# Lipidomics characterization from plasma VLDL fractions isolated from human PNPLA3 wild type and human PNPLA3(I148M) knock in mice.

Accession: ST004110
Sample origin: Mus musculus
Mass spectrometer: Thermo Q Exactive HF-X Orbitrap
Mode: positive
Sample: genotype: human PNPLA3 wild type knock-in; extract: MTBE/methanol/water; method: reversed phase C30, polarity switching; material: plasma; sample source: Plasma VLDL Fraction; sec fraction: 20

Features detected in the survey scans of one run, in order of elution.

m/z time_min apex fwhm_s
957.8247 21.01 5.1e5 5
679.5754 21.01 4.4e5 16
337.1045 21.01 4.3e5 14
215.1255 21.01 4.0e5 15
215.0791 21.01 3.6e5 17
443.1831 21.01 2.6e5 11
986.8898 21.01 2.5e5 11
226.0992 21.01 2.1e5 9
231.1197 21.01 1.9e5 8
369.3513 21.02 4.2e5 7
979.7718 21.02 3.4e5 5
227.1002 21.02 3.1e5 13
263.1494 21.02 2.2e5 7
327.1778 21.02 1.7e5 6
452.3580 21.02 1.6e5 9
760.6680 21.04 4.5e5 17
376.3187 21.04 4.2e5 17
688.6397 21.04 4.1e5 15
413.2664 21.04 3.9e5 14
406.3292 21.04 3.8e5 13
399.3084 21.04 3.5e5 17
1022.8580 21.04 3.0e5 6
280.0967 21.04 2.9e5 13
989.8635 21.04 2.6e5 7
406.3111 21.04 2.5e5 5
227.1866 21.04 2.3e5 13
249.1553 21.04 2.0e5 6
483.2719 21.04 1.7e5 5
254.1612 21.04 1.6e5 6
1020.8440 21.05 5.8e5 5
310.2351 21.05 4.9e5 14
233.0790 21.05 3.5e5 12
905.7940 21.05 3.3e5 3
299.1100 21.05 3.0e5 12
341.2664 21.05 2.9e5 11
691.6737 21.05 2.8e5 7
680.5789 21.05 2.3e5 11
248.1870 21.05 1.9e5 3
430.3642 21.05 1.7e5 11
701.7291 21.05 1.6e5 5
272.1549 21.07 2.7e5 15
945.7278 21.07 2.7e5 16
432.2806 21.07 2.0e5 5
287.1466 21.07 1.8e5 8
263.1866 21.07 1.6e5 4
705.6388 21.08 4.0e5 16
231.1955 21.08 3.0e5 6
207.1604 21.08 3.0e5 15
283.0802 21.08 2.9e5 16
409.3122 21.08 2.5e5 13
246.1205 21.08 2.4e5 12
231.4466 21.08 2.0e5 4
339.3452 21.09 4.4e5 66
919.7163 21.09 4.4e5 3
517.2567 21.09 3.7e5 22
786.6863 21.09 3.1e5 15
914.8084 21.09 3.1e5 6
665.5994 21.09 2.5e5 8
279.1816 21.09 2.5e5 13
954.8190 21.09 2.5e5 4
535.5026 21.09 1.6e5 7
365.1922 21.09 1.5e5 8
224.6916 21.11 5.3e5 6
224.9424 21.11 3.0e5 3
1007.8632 21.11 2.6e5 11
337.2344 21.11 1.9e5 12
224.6982 21.12 3.4e5 4
212.1493 21.12 2.8e5 11
224.9273 21.14 5.5e5 6
232.1122 21.14 3.6e5 49
205.1448 21.15 4.8e5 79
244.1656 21.15 4.7e5 67
317.1568 21.15 4.4e5 54
201.1598 21.15 4.3e5 9
270.2427 21.15 3.8e5 46
689.6923 21.15 3.8e5 48
350.2983 21.15 3.6e5 46
231.1592 21.15 3.4e5 18
336.3105 21.17 5.9e5 19
521.5048 21.17 5.5e5 16
617.6347 21.17 5.3e5 53
569.5410 21.18 5.3e5 5
931.8681 21.18 5.1e5 6
263.1251 21.18 4.8e5 66
870.8294 21.18 4.6e5 5
213.0982 21.18 4.4e5 38
546.2853 21.18 4.3e5 25
393.3204 21.18 4.1e5 21
645.6658 21.18 4.0e5 31
719.6502 21.18 3.5e5 12
285.1671 21.18 3.0e5 20
938.8141 21.20 6.3e5 5
213.1598 21.21 5.4e5 281
279.0933 21.21 3.9e5 22
512.3012 21.22 4.8e5 13
963.9084 21.24 6.0e5 8
281.1219 21.24 4.9e5 7
729.6579 21.24 4.8e5 251
309.2278 21.24 4.1e5 15
227.1755 21.24 4.0e5 86
301.4878 21.24 3.4e5 16
667.6140 21.25 5.4e5 10
295.2127 21.25 5.0e5 7
236.4512 21.25 4.1e5 4
589.6037 21.27 4.5e5 9
363.3103 21.28 4.8e5 13
224.1757 21.28 4.2e5 15
483.4088 21.30 5.7e5 16
647.6273 21.30 5.3e5 42
212.4389 21.30 4.9e5 12
551.5037 21.30 4.6e5 5
993.7823 21.30 4.5e5 5
212.4448 21.30 4.2e5 5
512.4162 21.30 4.1e5 242
294.1551 21.30 2.9e5 5
962.8199 21.33 5.7e5 4
869.7003 21.33 5.4e5 4
891.8144 21.33 4.9e5 7
438.2279 21.33 2.7e5 18
343.2242 21.33 2.7e5 16
785.6745 21.34 4.7e5 9
241.0957 21.34 2.4e5 14
315.1778 21.35 3.3e5 54
235.1552 21.35 3.0e5 18
365.1361 21.35 2.8e5 15
210.1602 21.35 2.7e5 16
295.1878 21.35 2.3e5 17
577.5687 21.35 1.9e5 12
921.7317 21.37 4.0e5 4
900.6988 21.37 3.5e5 4
752.5215 21.37 3.2e5 81
213.0869 21.37 2.4e5 17
571.4616 21.37 2.0e5 5
280.1759 21.37 1.9e5 14
873.7759 21.38 5.5e5 4
369.3513 21.38 5.5e5 7
689.6934 21.38 3.5e5 44
415.3031 21.38 2.3e5 15
227.2118 21.40 2.8e5 18
770.6914 21.40 2.2e5 13
313.9962 21.40 2.1e5 16
421.3520 21.40 2.0e5 3
265.2023 21.40 1.9e5 6
340.3323 21.40 1.7e5 6
204.1174 21.41 2.8e5 20
311.1446 21.41 1.8e5 7
328.2540 21.43 4.6e5 16
336.3259 21.43 2.9e5 18
261.0659 21.43 2.4e5 14
990.8651 21.43 2.2e5 11
232.1546 21.43 2.1e5 13
718.7273 21.43 1.9e5 16
385.2925 21.43 1.8e5 12
204.1242 21.43 1.7e5 11
955.7736 21.44 5.7e5 7
272.1548 21.44 3.5e5 15
614.4845 21.44 3.3e5 19
341.2662 21.44 3.2e5 17
443.1832 21.44 3.0e5 17
986.8922 21.44 2.6e5 13
287.1465 21.44 2.6e5 13
356.2854 21.44 2.4e5 10
266.1475 21.44 2.3e5 16
561.5722 21.44 2.3e5 9
679.6357 21.44 2.2e5 14
705.5905 21.44 2.2e5 12
204.1596 21.44 2.1e5 6
294.9389 21.44 2.0e5 11
841.7260 21.46 5.4e5 5
1021.8572 21.46 3.7e5 6
1007.8642 21.46 3.3e5 18
219.1452 21.46 2.9e5 9
773.7861 21.46 1.8e5 12
686.4403 21.46 1.7e5 11
329.1569 21.46 1.6e5 8
938.8180 21.47 6.3e5 5
337.1045 21.47 4.1e5 17
739.5742 21.47 3.8e5 14
1002.8490 21.47 3.3e5 5
283.2246 21.47 2.7e5 16
759.6738 21.47 2.7e5 15
255.0853 21.47 2.7e5 19
226.0992 21.47 2.7e5 23
799.6508 21.47 2.2e5 4
919.7735 21.47 2.2e5 3
437.1934 21.47 2.2e5 11
257.1608 21.47 2.1e5 12
313.1169 21.47 2.1e5 16
744.6749 21.47 2.0e5 9
320.2560 21.47 1.7e5 11
311.2561 21.47 1.7e5 11
937.0060 21.47 1.7e5 10
384.3473 21.47 1.6e5 8
420.3320 21.47 1.5e5 11
978.8459 21.49 5.3e5 17
929.7589 21.49 5.0e5 5
995.8404 21.49 3.8e5 4
213.1097 21.49 3.7e5 84
399.3084 21.49 3.5e5 19
233.0788 21.49 3.1e5 19
255.0750 21.49 2.8e5 86
390.2980 21.49 2.6e5 18
542.4272 21.49 2.1e5 7
430.3641 21.49 1.9e5 15
323.1454 21.49 1.8e5 10
993.0688 21.49 1.6e5 12
321.2641 21.49 1.4e5 6
214.1802 21.49 1.4e5 6
432.2805 21.49 1.3e5 4
227.1003 21.50 3.3e5 19
344.1763 21.50 2.8e5 15
815.7122 21.50 2.8e5 5
248.1242 21.50 2.2e5 14
269.1606 21.50 2.0e5 11
283.1874 21.50 1.7e5 8
254.1612 21.50 1.5e5 6
215.1254 21.51 4.9e5 19
275.1236 21.51 4.4e5 21
276.1067 21.51 3.6e5 19
745.7552 21.51 2.1e5 15
679.5757 21.53 6.1e5 15
215.0792 21.53 4.4e5 21
374.3029 21.53 4.3e5 19
413.2662 21.53 4.3e5 17
688.6398 21.53 4.2e5 16
761.6723 21.53 3.0e5 8
266.1728 21.53 2.9e5 15
766.7186 21.53 2.1e5 8
535.5026 21.53 1.9e5 8
268.1396 21.53 1.9e5 5
331.2093 21.53 1.8e5 9
231.1200 21.53 1.7e5 11
743.6785 21.53 1.7e5 6
240.1454 21.53 1.6e5 5
740.7036 21.53 1.5e5 5
271.1764 21.53 1.4e5 9
709.6133 21.55 3.9e5 16
299.1099 21.55 3.6e5 14
685.4363 21.55 3.5e5 14
957.7865 21.55 3.3e5 11
942.8485 21.55 2.9e5 4
381.1496 21.55 2.2e5 16
266.1965 21.55 2.0e5 12
325.1618 21.55 1.9e5 6
726.6119 21.55 1.9e5 13
688.6043 21.57 1.6e5 3
225.9502 21.60 5.1e5 12
673.6972 21.60 4.3e5 14
923.7467 21.60 4.1e5 14
225.9568 21.60 3.8e5 12
997.8108 21.62 6.3e5 9
224.9232 21.62 5.6e5 11
969.8618 21.62 4.2e5 4
415.2114 21.62 3.9e5 76
246.1203 21.62 3.3e5 41
618.6381 21.62 3.0e5 25
419.3153 21.62 2.0e5 8
498.4004 21.63 5.5e5 225
971.8421 21.63 5.2e5 5
339.0516 21.63 4.5e5 215
213.0983 21.63 3.4e5 241
227.1867 21.63 2.8e5 58
351.3297 21.63 2.8e5 34
338.2175 21.63 2.7e5 19
393.3203 21.65 6.2e5 26
995.8024 21.65 5.3e5 5
546.2856 21.65 5.3e5 69
393.3327 21.65 4.2e5 166
344.2280 21.65 4.0e5 57
556.4426 21.65 3.8e5 21
510.4049 21.65 3.6e5 13
332.1490 21.65 2.7e5 40
285.1672 21.65 2.6e5 87
301.4901 21.65 2.2e5 5
201.1598 21.66 4.9e5 11
989.8635 21.66 2.6e5 56
214.1803 21.66 2.1e5 3
281.1356 21.68 6.2e5 326
359.1675 21.68 4.6e5 101
229.1993 21.68 4.2e5 140
212.9428 21.68 4.2e5 6
214.2166 21.68 3.8e5 43
637.6245 21.68 3.6e5 15
968.8853 21.68 3.3e5 32
477.4784 21.68 3.2e5 19
212.9487 21.68 3.0e5 4
291.2537 21.68 2.7e5 25
703.6893 21.68 2.7e5 19
226.1299 21.68 2.6e5 84
425.3664 21.68 2.5e5 39
212.6982 21.69 6.1e5 6
871.7176 21.69 5.2e5 5
319.1725 21.69 4.2e5 243
266.1729 21.69 3.6e5 61
254.1246 21.69 3.5e5 65
561.5724 21.69 3.2e5 66
893.8307 21.69 3.2e5 7
230.1240 21.69 3.0e5 34
542.4269 21.69 1.9e5 54
443.3345 21.71 3.0e5 60
725.6883 21.71 2.6e5 61
265.2387 21.71 2.5e5 65
321.2645 21.71 2.1e5 8
313.9963 21.71 2.0e5 29
240.1707 21.71 1.9e5 13
902.9224 21.72 4.4e5 3
255.2180 21.72 2.7e5 4
202.1381 21.72 2.2e5 41
212.1587 21.72 1.6e5 17
969.8588 21.73 2.7e5 3
924.7484 21.73 2.5e5 6
976.8648 21.73 2.4e5 6
313.1168 21.73 2.3e5 62
432.2383 21.73 1.7e5 6
248.1870 21.73 1.7e5 36
964.9113 21.75 2.8e5 42
958.8459 21.75 2.4e5 3
204.1596 21.75 2.2e5 60
453.3253 21.75 1.7e5 13
390.2980 21.76 2.7e5 60
453.3983 21.76 1.9e5 13
729.7609 21.76 1.7e5 5
205.0748 21.78 1.6e5 7
740.7027 21.79 2.0e5 35
341.1118 21.79 1.9e5 20
222.1348 21.79 1.6e5 9
690.6970 21.79 1.5e5 7
311.1447 21.79 1.4e5 5
350.2664 21.82 4.0e5 66
680.5795 21.82 2.7e5 15
1004.8653 21.82 2.5e5 3
240.1454 21.82 1.8e5 10
676.6622 21.82 1.6e5 6
940.8333 21.84 5.1e5 7
344.1763 21.84 3.4e5 61
341.2664 21.84 3.3e5 62
399.3085 21.84 3.2e5 63
340.3324 21.84 2.2e5 29
212.1395 21.84 1.8e5 7
295.2129 21.84 1.8e5 5
356.2856 21.84 1.7e5 11
961.8562 21.85 3.6e5 4
895.7728 21.87 5.5e5 6
294.1552 21.87 2.1e5 12
477.4785 21.87 2.1e5 16
249.1708 21.87 1.9e5 18
345.1886 21.87 1.7e5 5
413.2663 21.88 4.4e5 63
814.7144 21.88 2.5e5 8
257.1608 21.88 1.8e5 5
331.2094 21.88 1.8e5 6
220.1059 21.88 1.4e5 6
944.8646 21.90 5.3e5 7
328.2541 21.90 4.5e5 60
942.8490 21.90 4.2e5 8
746.6591 21.90 3.3e5 87
935.8398 21.90 2.3e5 4
744.6759 21.90 2.0e5 10
221.1013 21.90 1.9e5 9
214.1803 21.90 1.4e5 7
869.7581 21.91 4.1e5 7
685.4365 21.91 3.2e5 60
743.6785 21.91 1.9e5 12
231.1201 21.91 1.7e5 19
309.2036 21.91 1.4e5 8
388.2543 21.93 2.5e5 59
341.1571 21.93 1.7e5 9
221.1759 21.93 1.7e5 7
210.0851 21.93 1.7e5 11
1022.1032 21.93 1.4e5 4
278.2690 21.93 1.4e5 11
633.6317 21.93 1.4e5 10
225.2074 21.93 1.3e5 5
440.3853 21.93 1.3e5 4
605.6003 21.93 1.3e5 9
665.5999 21.94 3.1e5 30
664.6041 21.94 2.2e5 4
409.1983 21.94 2.2e5 31
910.8248 21.94 1.8e5 4
252.1813 21.94 1.5e5 8
261.1963 21.94 1.5e5 5
621.6005 21.94 1.4e5 5
981.8654 21.96 2.9e5 19
785.8226 21.96 1.6e5 7
695.5742 21.97 2.0e5 3
243.1567 21.97 1.7e5 4
584.4741 21.98 1.8e5 14
297.1673 21.98 1.7e5 11
537.5058 21.98 1.6e5 10
839.7474 21.98 1.6e5 4
494.4772 21.98 1.5e5 5
329.1936 22.00 2.0e5 35
268.1399 22.00 1.8e5 54
244.1406 22.00 1.5e5 8
1001.8862 22.01 4.6e5 14
452.3586 22.01 2.4e5 44
255.0854 22.01 2.3e5 61
432.2809 22.01 2.2e5 30
295.2128 22.01 2.0e5 11
466.3768 22.01 2.0e5 12
